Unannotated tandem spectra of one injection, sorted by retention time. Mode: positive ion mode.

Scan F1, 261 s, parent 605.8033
M/Z | abundance
120.0801 | 100
166.0839 | 54
215.1367 | 35
227.1013 | 37
229.1534 | 42
249.1195 | 34
263.1375 | 27
286.1393 | 31
313.1551 | 33
428.2830 | 34

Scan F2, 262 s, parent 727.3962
M/Z | abundance
120.0809 | 10
187.1434 | 100
201.1209 | 9
215.1420 | 25
229.1521 | 16
330.1642 | 27
498.2896 | 11
502.2620 | 14
573.2613 | 9
727.3939 | 30

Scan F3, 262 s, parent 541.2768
M/Z | abundance
118.0863 | 25
120.0796 | 83
121.0849 | 20
201.1242 | 24
229.1149 | 34
235.1069 | 27
263.1025 | 35
279.1697 | 21
313.1517 | 100
383.1839 | 27

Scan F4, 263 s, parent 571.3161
M/Z | abundance
129.1008 | 58
132.0990 | 54
203.1044 | 54
227.1779 | 51
229.1157 | 100
229.1525 | 56
265.1592 | 58
328.2155 | 52
383.2776 | 49
423.2445 | 50

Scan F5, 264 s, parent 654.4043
M/Z | abundance
159.0904 | 24
228.1329 | 25
229.1180 | 70
263.1400 | 29
341.2170 | 58
342.2024 | 100
413.2372 | 38
440.2854 | 39
441.2717 | 47
526.3269 | 25

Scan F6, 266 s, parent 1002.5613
M/Z | abundance
373.1866 | 31
486.2736 | 26
517.2943 | 22
669.3348 | 21
687.3405 | 25
782.4180 | 50
800.4344 | 30
801.4374 | 15
913.5095 | 29
1002.5639 | 100

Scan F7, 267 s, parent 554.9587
M/Z | abundance
86.0959 | 23
120.0793 | 44
185.0553 | 33
201.1204 | 33
202.0842 | 32
213.1609 | 25
230.0762 | 100
326.2444 | 22
343.1578 | 41
517.3091 | 49

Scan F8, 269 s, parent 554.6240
M/Z | abundance
86.0958 | 15
120.0796 | 29
199.1781 | 16
202.0801 | 36
230.0772 | 100
298.1440 | 20
302.1509 | 16
446.2665 | 25
517.3072 | 22
546.2916 | 15

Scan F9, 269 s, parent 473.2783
M/Z | abundance
86.0971 | 27
127.0552 | 6
155.1203 | 6
172.0814 | 10
215.1206 | 100
216.1217 | 7
227.1736 | 8
231.1687 | 10
243.1174 | 7
253.1624 | 9

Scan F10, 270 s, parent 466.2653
M/Z | abundance
120.0798 | 38
132.1013 | 36
159.0890 | 100
187.1064 | 23
245.1814 | 27
272.1741 | 75
297.1512 | 26
300.1720 | 37
315.1667 | 30
373.1871 | 34

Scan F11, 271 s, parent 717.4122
M/Z | abundance
229.1527 | 64
246.0903 | 49
359.1744 | 100
440.2884 | 19
472.2572 | 77
543.3350 | 22
554.3074 | 21
571.3270 | 82
572.3372 | 28
717.4108 | 47

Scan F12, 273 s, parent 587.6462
M/Z | abundance
136.0743 | 88
213.1590 | 90
229.1524 | 98
263.1370 | 71
329.1442 | 100
341.2151 | 68
342.2023 | 70
343.1598 | 70
397.2117 | 68
587.6528 | 73

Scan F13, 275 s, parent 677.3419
M/Z | abundance
120.0801 | 45
174.0902 | 22
202.0813 | 35
331.1403 | 21
349.1486 | 76
350.1531 | 21
417.2386 | 17
448.2231 | 28
564.3118 | 45
677.3434 | 100

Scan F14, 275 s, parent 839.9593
M/Z | abundance
229.1585 | 21
412.2246 | 19
503.2835 | 11
539.2818 | 36
540.3134 | 13
681.3658 | 11
836.4521 | 17
837.4504 | 13
838.3984 | 17
839.9583 | 100

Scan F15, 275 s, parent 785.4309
M/Z | abundance
214.1202 | 57
279.1691 | 31
313.1861 | 50
554.3296 | 48
645.8539 | 38
702.3895 | 58
702.8945 | 53
703.3938 | 28
783.4164 | 28
785.4330 | 100

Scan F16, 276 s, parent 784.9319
M/Z | abundance
186.1239 | 37
214.1178 | 65
279.1727 | 45
313.1915 | 56
314.1866 | 42
426.2688 | 39
589.3062 | 42
645.8396 | 49
646.8534 | 47
784.9371 | 100

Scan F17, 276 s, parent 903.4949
M/Z | abundance
441.2684 | 23
442.2625 | 11
477.2698 | 12
489.2697 | 10
512.3058 | 12
588.3392 | 16
589.3372 | 16
677.8402 | 10
757.3300 | 10
903.4970 | 100

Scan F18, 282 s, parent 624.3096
M/Z | abundance
129.1030 | 10
185.1663 | 9
247.1116 | 100
248.1109 | 14
249.1054 | 8
374.1737 | 8
413.2707 | 8
487.2617 | 8
600.3148 | 8
622.0273 | 19

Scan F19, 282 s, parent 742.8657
M/Z | abundance
159.0919 | 18
246.0935 | 38
316.0955 | 17
462.1847 | 17
463.1850 | 17
677.6703 | 17
677.8465 | 17
678.0018 | 30
734.3589 | 27
742.8604 | 100

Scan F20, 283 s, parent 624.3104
M/Z | abundance
120.0825 | 7
185.1624 | 30
213.1591 | 12
247.1100 | 100
248.1084 | 17
249.1089 | 9
487.2641 | 8
501.7586 | 8
622.0215 | 9
624.3123 | 8

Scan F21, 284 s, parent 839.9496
M/Z | abundance
229.1537 | 14
277.1528 | 12
381.1865 | 13
440.2114 | 63
441.2149 | 18
539.2819 | 100
540.2885 | 18
570.8129 | 18
838.4119 | 12
839.9525 | 59

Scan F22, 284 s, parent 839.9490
M/Z | abundance
327.1388 | 12
349.1492 | 16
412.2197 | 21
440.2171 | 75
441.2198 | 11
511.2800 | 22
539.2806 | 100
703.8517 | 13
831.4285 | 14
839.9478 | 56

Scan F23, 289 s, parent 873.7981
M/Z | abundance
186.1249 | 53
557.2605 | 76
613.3495 | 62
659.4086 | 79
725.4274 | 100
726.4344 | 56
761.9094 | 84
811.4601 | 58
834.4225 | 95
871.3992 | 74

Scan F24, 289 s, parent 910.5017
M/Z | abundance
169.1326 | 78
229.1559 | 62
373.1502 | 41
425.2759 | 50
458.2354 | 27
486.2294 | 100
487.2394 | 25
654.3549 | 33
682.3533 | 66
683.3694 | 26

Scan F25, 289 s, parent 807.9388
M/Z | abundance
169.1307 | 11
227.1767 | 11
229.1541 | 100
230.1586 | 13
263.1446 | 14
631.3424 | 12
644.3342 | 24
694.3637 | 13
805.3975 | 14
807.9387 | 29

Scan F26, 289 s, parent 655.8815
M/Z | abundance
136.0739 | 40
359.1742 | 73
425.2418 | 31
442.2611 | 100
472.2556 | 50
474.2552 | 30
509.2640 | 49
543.3211 | 26
571.3373 | 45
572.3248 | 28

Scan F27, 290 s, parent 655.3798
M/Z | abundance
212.1026 | 29
246.0897 | 43
325.1880 | 21
359.1776 | 80
442.2649 | 100
444.2690 | 22
472.2588 | 40
509.2732 | 33
543.3354 | 26
571.3238 | 62

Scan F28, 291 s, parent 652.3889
M/Z | abundance
212.1013 | 48
246.0916 | 64
325.1895 | 42
359.1732 | 62
372.1542 | 25
442.2659 | 93
458.2343 | 24
472.2584 | 74
571.3245 | 100
622.3484 | 24

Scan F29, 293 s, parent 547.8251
M/Z | abundance
88.0375 | 7
201.1240 | 19
229.1554 | 100
230.1568 | 11
314.2083 | 9
468.2365 | 7
490.2301 | 8
508.2332 | 8
519.0106 | 7
536.2887 | 10

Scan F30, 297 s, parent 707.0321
M/Z | abundance
136.0741 | 18
178.0037 | 10
184.0758 | 36
229.1548 | 100
230.1564 | 18
246.0889 | 10
247.0740 | 14
430.2109 | 12
629.5195 | 11
674.9067 | 10

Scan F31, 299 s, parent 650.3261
M/Z | abundance
120.0807 | 14
129.1010 | 14
215.1212 | 100
229.1525 | 16
243.1173 | 31
261.1628 | 10
372.1529 | 67
445.7279 | 10
502.7711 | 10
610.3334 | 10

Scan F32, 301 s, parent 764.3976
M/Z | abundance
86.0975 | 12
120.0796 | 15
270.1351 | 13
345.1514 | 26
373.1508 | 100
374.1542 | 24
458.2392 | 40
459.2421 | 14
486.2400 | 49
487.2352 | 22

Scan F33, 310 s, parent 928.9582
M/Z | abundance
288.1948 | 12
685.3705 | 14
785.4268 | 14
792.1175 | 10
811.9307 | 10
924.4937 | 10
925.4987 | 16
927.0087 | 18
927.3306 | 13
928.9529 | 100

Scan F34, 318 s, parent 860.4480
M/Z | abundance
216.0993 | 27
381.1759 | 100
494.2576 | 52
520.5002 | 26
670.3668 | 35
777.9059 | 63
778.4058 | 39
851.4468 | 43
851.9409 | 46
860.4507 | 22

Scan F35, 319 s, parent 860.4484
M/Z | abundance
267.1361 | 31
381.1764 | 100
477.2258 | 18
494.2596 | 50
614.3152 | 16
777.9047 | 29
778.4042 | 42
851.4442 | 20
851.9385 | 51
852.4464 | 16

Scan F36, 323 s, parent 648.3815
M/Z | abundance
217.1389 | 6
229.1540 | 100
230.1610 | 10
315.1696 | 15
428.2455 | 7
442.2674 | 9
485.2661 | 7
585.3273 | 9
598.3659 | 11
640.3597 | 6

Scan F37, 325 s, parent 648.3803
M/Z | abundance
120.0815 | 7
217.1379 | 6
228.1316 | 7
229.1546 | 100
315.1660 | 12
428.2477 | 8
485.2749 | 7
555.0751 | 6
586.7273 | 6
598.3447 | 9

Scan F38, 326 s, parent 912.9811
M/Z | abundance
253.1183 | 100
453.2321 | 38
721.3813 | 23
777.9119 | 34
778.3590 | 21
778.4306 | 35
778.9411 | 29
786.9205 | 30
868.4475 | 32
912.9841 | 29

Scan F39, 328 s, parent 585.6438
M/Z | abundance
120.0807 | 79
136.0748 | 100
165.0562 | 26
182.0810 | 45
213.0855 | 28
216.0998 | 43
363.2233 | 63
417.2599 | 50
473.2424 | 25
583.2592 | 39

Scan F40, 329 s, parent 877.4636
M/Z | abundance
216.0946 | 64
295.1640 | 72
382.1967 | 66
495.2782 | 68
777.9122 | 93
778.4249 | 100
786.9280 | 38
793.4391 | 50
848.3986 | 39
877.4731 | 39

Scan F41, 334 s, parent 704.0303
M/Z | abundance
120.0800 | 5
184.0727 | 100
185.0751 | 6
202.0793 | 7
313.1643 | 4
339.2908 | 9
349.1500 | 5
364.2677 | 5
504.5692 | 4
700.9777 | 4

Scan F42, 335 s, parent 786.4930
M/Z | abundance
184.0743 | 12
339.2877 | 12
352.2776 | 13
555.2925 | 13
603.5302 | 48
604.5312 | 14
605.5533 | 100
741.9620 | 15
784.5894 | 18
786.4883 | 38

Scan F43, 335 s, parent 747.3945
M/Z | abundance
104.0556 | 14
184.0727 | 100
185.0762 | 13
283.1304 | 15
349.1427 | 13
435.1683 | 14
605.5469 | 31
606.5518 | 23
745.5868 | 34
747.3895 | 20

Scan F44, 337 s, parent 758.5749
M/Z | abundance
138.0543 | 11
168.0635 | 12
184.0727 | 100
185.0747 | 6
204.0877 | 13
264.2621 | 7
274.0920 | 23
292.1132 | 7
366.1373 | 19
520.5041 | 12

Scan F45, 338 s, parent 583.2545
M/Z | abundance
136.0733 | 20
137.0844 | 12
219.1622 | 15
225.1681 | 15
251.1127 | 15
342.1568 | 16
495.1928 | 16
548.3206 | 16
568.2318 | 16
583.2498 | 100

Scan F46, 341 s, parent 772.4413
M/Z | abundance
184.0742 | 100
185.0739 | 9
246.1413 | 14
520.5031 | 10
586.7421 | 9
729.1115 | 12
751.4435 | 14
761.9130 | 11
762.4206 | 13
770.6111 | 47

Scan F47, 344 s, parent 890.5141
M/Z | abundance
229.1549 | 100
230.1544 | 17
627.5357 | 54
628.5356 | 28
629.5451 | 46
630.5502 | 12
763.2825 | 11
868.5150 | 12
872.6386 | 14
890.5049 | 13

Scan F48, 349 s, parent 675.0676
M/Z | abundance
184.0726 | 100
227.1016 | 15
332.9970 | 9
346.9908 | 9
429.7634 | 9
457.2591 | 11
652.0423 | 9
656.3656 | 10
671.5059 | 14
672.3600 | 14

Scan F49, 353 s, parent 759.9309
M/Z | abundance
138.0545 | 13
168.0616 | 15
184.0729 | 100
204.0878 | 28
205.0893 | 9
274.0925 | 40
292.1008 | 19
366.1410 | 24
367.1396 | 9
520.5115 | 19

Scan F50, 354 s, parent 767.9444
M/Z | abundance
184.0728 | 100
185.0737 | 11
187.1428 | 18
272.1613 | 11
393.2217 | 9
516.2785 | 11
627.5380 | 13
628.5355 | 14
703.7209 | 9
767.9435 | 28

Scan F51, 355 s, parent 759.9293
M/Z | abundance
168.0637 | 20
184.0731 | 100
204.0863 | 27
264.2670 | 12
274.0880 | 44
292.1030 | 15
366.1376 | 56
367.1391 | 10
520.5115 | 29
521.5172 | 12

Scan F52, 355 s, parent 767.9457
M/Z | abundance
184.0738 | 100
187.1434 | 20
215.1420 | 10
237.1249 | 10
393.2225 | 15
403.1976 | 12
567.8444 | 9
602.9141 | 9
650.3840 | 16
767.9398 | 25

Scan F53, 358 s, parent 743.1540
M/Z | abundance
136.0735 | 3
184.0724 | 100
338.2712 | 4
437.1922 | 5
451.2954 | 4
527.7341 | 4
542.7078 | 4
603.5206 | 4
605.5482 | 20
695.8768 | 5

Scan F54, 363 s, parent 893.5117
M/Z | abundance
229.1526 | 100
230.1563 | 25
337.2711 | 12
357.1888 | 12
437.1927 | 14
548.5435 | 25
629.5496 | 21
630.5486 | 16
848.9581 | 14
868.5095 | 19

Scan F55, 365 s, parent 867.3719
M/Z | abundance
264.2675 | 5
437.1944 | 13
438.2028 | 4
453.1681 | 100
453.2569 | 3
454.1700 | 30
455.1735 | 11
603.5314 | 4
605.5503 | 9
606.5505 | 5

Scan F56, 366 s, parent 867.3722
M/Z | abundance
437.1941 | 12
453.1664 | 100
454.1725 | 32
455.1653 | 6
455.2379 | 4
457.2318 | 3
603.5299 | 4
604.5375 | 3
605.5463 | 6
606.5453 | 3

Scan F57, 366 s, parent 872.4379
M/Z | abundance
415.2032 | 21
437.1900 | 56
438.2045 | 18
453.1632 | 51
454.1722 | 57
455.1730 | 22
456.1677 | 28
457.2202 | 18
462.3415 | 100
463.3334 | 17

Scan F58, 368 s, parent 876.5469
M/Z | abundance
184.0721 | 8
264.2676 | 41
282.2776 | 70
283.2794 | 20
300.2899 | 18
444.3296 | 28
445.3315 | 11
462.3419 | 100
463.3452 | 27
464.3514 | 8

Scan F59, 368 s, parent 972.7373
M/Z | abundance
264.2669 | 69
265.2749 | 25
282.2776 | 23
437.1980 | 20
438.2052 | 12
628.5953 | 14
630.6147 | 100
631.6274 | 29
954.7163 | 17
954.7590 | 14

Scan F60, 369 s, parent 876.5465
M/Z | abundance
264.2674 | 31
265.2704 | 7
282.2780 | 65
283.2809 | 17
300.2905 | 16
444.3288 | 41
445.3315 | 13
462.3401 | 100
463.3438 | 32
464.3457 | 10

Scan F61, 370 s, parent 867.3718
M/Z | abundance
415.2075 | 2
437.1920 | 2
453.1664 | 100
454.1693 | 22
455.1692 | 12
456.1670 | 2
605.5543 | 5
606.5532 | 2

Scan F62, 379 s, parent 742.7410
M/Z | abundance
161.0913 | 5
184.0726 | 100
185.0762 | 4
243.1254 | 4
249.1594 | 6
516.2711 | 4
518.2989 | 5
603.5288 | 6
605.5462 | 18
725.8997 | 4

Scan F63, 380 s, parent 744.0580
M/Z | abundance
101.0705 | 3
184.0726 | 100
185.0776 | 5
277.1507 | 3
314.1497 | 2
595.8286 | 2
602.5158 | 2
603.5342 | 2
605.5460 | 30
606.5497 | 10

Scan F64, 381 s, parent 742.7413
M/Z | abundance
184.0727 | 100
185.0770 | 8
249.1564 | 3
423.1466 | 2
478.3438 | 2
516.2767 | 3
518.7826 | 2
601.5356 | 3
605.5462 | 11
722.9393 | 2

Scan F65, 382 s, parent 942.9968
M/Z | abundance
204.0848 | 17
274.0824 | 13
292.1046 | 23
366.1393 | 100
367.1431 | 22
454.1478 | 15
520.5114 | 41
657.2235 | 41
658.2307 | 30
890.2490 | 12

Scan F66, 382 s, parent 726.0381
M/Z | abundance
184.0742 | 54
249.1583 | 26
277.1505 | 26
337.2714 | 100
339.2864 | 37
361.2710 | 30
363.2888 | 26
392.2898 | 24
587.5397 | 29
669.4993 | 19

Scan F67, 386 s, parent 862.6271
M/Z | abundance
184.0751 | 21
264.2643 | 91
265.2673 | 27
282.2764 | 34
520.5118 | 100
521.5126 | 43
603.5331 | 54
605.5485 | 71
844.6248 | 25
845.5985 | 23

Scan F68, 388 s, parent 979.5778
M/Z | abundance
203.1751 | 5
337.2728 | 54
338.2764 | 11
339.2878 | 9
361.2721 | 100
362.2743 | 23
478.2903 | 39
479.2935 | 11
502.2908 | 50
503.2947 | 9

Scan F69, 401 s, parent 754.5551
M/Z | abundance
184.0724 | 100
260.1931 | 7
339.2914 | 7
361.2734 | 21
363.2879 | 9
382.2686 | 19
392.2914 | 7
467.3541 | 7
495.3558 | 10
613.5515 | 8

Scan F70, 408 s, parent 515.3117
M/Z | abundance
86.0965 | 4
104.1075 | 29
146.9818 | 10
313.2665 | 3
459.2465 | 100
460.2473 | 7
478.3231 | 8
485.7754 | 5
486.2730 | 6
515.3172 | 6

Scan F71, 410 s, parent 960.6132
M/Z | abundance
339.2874 | 100
340.2917 | 21
341.2938 | 3
480.3064 | 30
481.3102 | 8

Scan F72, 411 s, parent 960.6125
M/Z | abundance
337.2718 | 3
339.2886 | 100
340.2939 | 21
480.3051 | 32
481.3197 | 7
482.3623 | 2
544.3361 | 5

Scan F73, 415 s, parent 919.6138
M/Z | abundance
339.2883 | 35
397.2686 | 20
438.2939 | 12
440.3127 | 89
441.3176 | 23
462.2936 | 25
480.3072 | 100
481.3136 | 26
482.3592 | 47
483.3654 | 17

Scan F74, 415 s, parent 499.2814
M/Z | abundance
104.1063 | 12
184.0724 | 29
339.2890 | 9
361.2741 | 14
441.2353 | 12
459.2465 | 100
475.2152 | 21
476.2111 | 8
482.3561 | 15
496.3443 | 13

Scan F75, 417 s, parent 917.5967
M/Z | abundance
104.1067 | 6
339.2866 | 26
340.2882 | 5
438.2965 | 30
439.2986 | 9
462.2963 | 13
480.3062 | 65
481.3094 | 15
482.3575 | 100
483.3604 | 24

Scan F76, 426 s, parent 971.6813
M/Z | abundance
104.1065 | 6
264.2676 | 9
506.3259 | 5
508.3738 | 100
509.3756 | 29
510.3711 | 5
612.6008 | 4
630.6166 | 18
631.6213 | 6
954.7300 | 5

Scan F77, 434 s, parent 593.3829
M/Z | abundance
205.1060 | 31
211.2094 | 34
260.1907 | 30
268.2270 | 50
269.2316 | 41
382.2646 | 76
467.3617 | 26
495.3612 | 47
544.3434 | 100
545.3486 | 39

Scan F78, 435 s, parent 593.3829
M/Z | abundance
104.1076 | 37
200.1373 | 49
268.2262 | 63
382.2702 | 100
450.3223 | 21
467.3643 | 16
495.3512 | 21
544.3495 | 41
545.3085 | 17
547.3390 | 16

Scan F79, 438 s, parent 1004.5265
M/Z | abundance
136.0766 | 15
204.0820 | 15
283.1273 | 19
341.3093 | 32
414.1670 | 32
415.1808 | 13
482.3237 | 100
483.3248 | 29
512.3094 | 16
1004.5249 | 15

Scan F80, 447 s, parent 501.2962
M/Z | abundance
105.0711 | 5
165.0938 | 5
217.1331 | 3
341.3047 | 15
361.2711 | 22
363.2844 | 4
443.2528 | 20
461.2630 | 100
462.2691 | 8
495.2384 | 3

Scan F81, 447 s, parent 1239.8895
M/Z | abundance
184.0734 | 26
482.3212 | 17
524.3652 | 22
546.3630 | 12
755.5746 | 7
756.6115 | 6
758.5679 | 100
759.5720 | 41
760.5767 | 31
761.5793 | 7

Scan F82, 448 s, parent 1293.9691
M/Z | abundance
184.0729 | 28
524.3721 | 100
525.3757 | 25
546.3494 | 22
770.5969 | 66
771.6133 | 29
772.6157 | 15
1289.9396 | 11
1291.9417 | 21
1293.9714 | 94

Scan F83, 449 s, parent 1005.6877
M/Z | abundance
104.0513 | 6
104.1083 | 3
184.0738 | 11
283.1289 | 8
343.1960 | 6
524.3677 | 100
525.3719 | 35
526.3745 | 4
546.3477 | 9
547.3539 | 5

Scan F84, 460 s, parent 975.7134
M/Z | abundance
104.1064 | 8
264.2704 | 7
466.3250 | 5
508.3742 | 69
509.3776 | 16
510.3907 | 100
511.3923 | 35
512.3853 | 3
630.6138 | 14
631.6166 | 9

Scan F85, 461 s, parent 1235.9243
M/Z | abundance
184.0720 | 33
466.3325 | 20
508.3794 | 24
766.5595 | 12
768.5823 | 17
770.6047 | 100
771.6074 | 49
772.6180 | 36
773.6292 | 12
774.6193 | 14

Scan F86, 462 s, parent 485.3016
M/Z | abundance
146.0027 | 5
176.9924 | 14
181.0992 | 4
221.1315 | 4
281.1263 | 5
341.3001 | 5
427.2537 | 12
439.2466 | 5
445.2639 | 100
446.2740 | 7

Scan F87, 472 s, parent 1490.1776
M/Z | abundance
721.6149 | 17
734.5733 | 32
744.5828 | 29
745.5928 | 26
746.6055 | 18
758.5687 | 70
759.5726 | 73
760.5820 | 100
761.5946 | 43
768.5822 | 20

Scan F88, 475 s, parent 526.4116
M/Z | abundance
102.0918 | 15
104.1065 | 5
123.1167 | 5
184.0714 | 6
255.2302 | 54
256.2339 | 10
312.2899 | 100
313.2936 | 22
338.3029 | 6
526.4113 | 18

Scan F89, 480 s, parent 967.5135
M/Z | abundance
120.0796 | 33
237.1240 | 100
504.1731 | 24
555.2505 | 22
628.6024 | 49
630.6194 | 47
705.2917 | 35
881.4448 | 23
890.5160 | 23
930.5025 | 21

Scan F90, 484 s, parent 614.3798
M/Z | abundance
135.1183 | 11
138.0521 | 63
144.0693 | 16
168.0614 | 21
186.0714 | 18
204.0858 | 30
252.2729 | 12
264.2663 | 100
520.5060 | 66
521.5110 | 29

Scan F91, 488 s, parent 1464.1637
M/Z | abundance
184.0753 | 24
720.5992 | 20
734.5688 | 88
735.5636 | 39
758.5778 | 24
759.6017 | 24
760.5881 | 100
761.5848 | 52
762.5926 | 16
1464.1583 | 30

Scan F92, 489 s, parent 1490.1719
M/Z | abundance
184.0746 | 13
734.5687 | 55
735.5616 | 20
736.5717 | 15
758.5701 | 37
760.5849 | 100
761.5905 | 82
762.5949 | 27
786.5963 | 18
1490.1658 | 22

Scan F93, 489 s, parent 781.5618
M/Z | abundance
184.0729 | 100
185.0756 | 3
361.2743 | 3
363.2897 | 3
389.3040 | 3
639.5666 | 5
641.5842 | 3
721.4692 | 4
723.4904 | 6
781.5585 | 8

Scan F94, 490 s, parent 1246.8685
M/Z | abundance
184.0719 | 24
756.5421 | 7
757.5640 | 6
758.5698 | 42
759.5703 | 14
760.5827 | 100
761.5826 | 42
762.5829 | 11
782.5718 | 6
783.5693 | 7

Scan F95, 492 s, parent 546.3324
M/Z | abundance
165.0975 | 4
184.0693 | 6
189.0378 | 3
263.0477 | 9
319.1068 | 21
373.3661 | 3
375.1708 | 100
376.1762 | 24
431.2298 | 34
432.2322 | 5

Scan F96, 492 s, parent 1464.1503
M/Z | abundance
184.0751 | 25
720.5865 | 22
734.5675 | 56
735.5659 | 28
758.5641 | 48
759.5612 | 18
760.5805 | 100
761.5847 | 48
762.5948 | 12
1464.1338 | 14

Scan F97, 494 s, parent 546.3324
M/Z | abundance
140.0655 | 4
184.0751 | 6
263.0503 | 6
319.1086 | 38
373.3631 | 4
375.1702 | 100
376.1747 | 25
431.2305 | 22
432.2352 | 8
487.2980 | 9

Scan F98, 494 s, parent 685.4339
M/Z | abundance
86.0988 | 5
127.0366 | 3
138.0577 | 7
184.0723 | 78
264.2682 | 11
270.1498 | 3
487.2787 | 4
511.2938 | 4
609.4055 | 4
685.4348 | 100

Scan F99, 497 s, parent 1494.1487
M/Z | abundance
184.0730 | 24
734.5651 | 17
744.5870 | 11
746.6013 | 24
760.5870 | 32
761.5911 | 16
770.6031 | 13
1491.1993 | 18
1492.1508 | 38
1494.1476 | 100

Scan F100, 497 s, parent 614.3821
M/Z | abundance
138.0546 | 100
168.0642 | 47
186.0751 | 29
204.0869 | 62
264.2668 | 98
265.2713 | 19
366.1389 | 31
502.4951 | 29
520.5097 | 66
521.5085 | 25

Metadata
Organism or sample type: Homo sapiens
Acquired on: maXis
Study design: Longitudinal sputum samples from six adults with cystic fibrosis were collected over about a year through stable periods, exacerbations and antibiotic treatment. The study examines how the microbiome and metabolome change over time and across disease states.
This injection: material: sputum; extract: ethyl acetate and methanol; method: Bruker maXis Impact II, C18 reversed-phase LC-MS/MS; clinical group: cystic fibrosis
Project: Longitudinal CF Sputum Samples
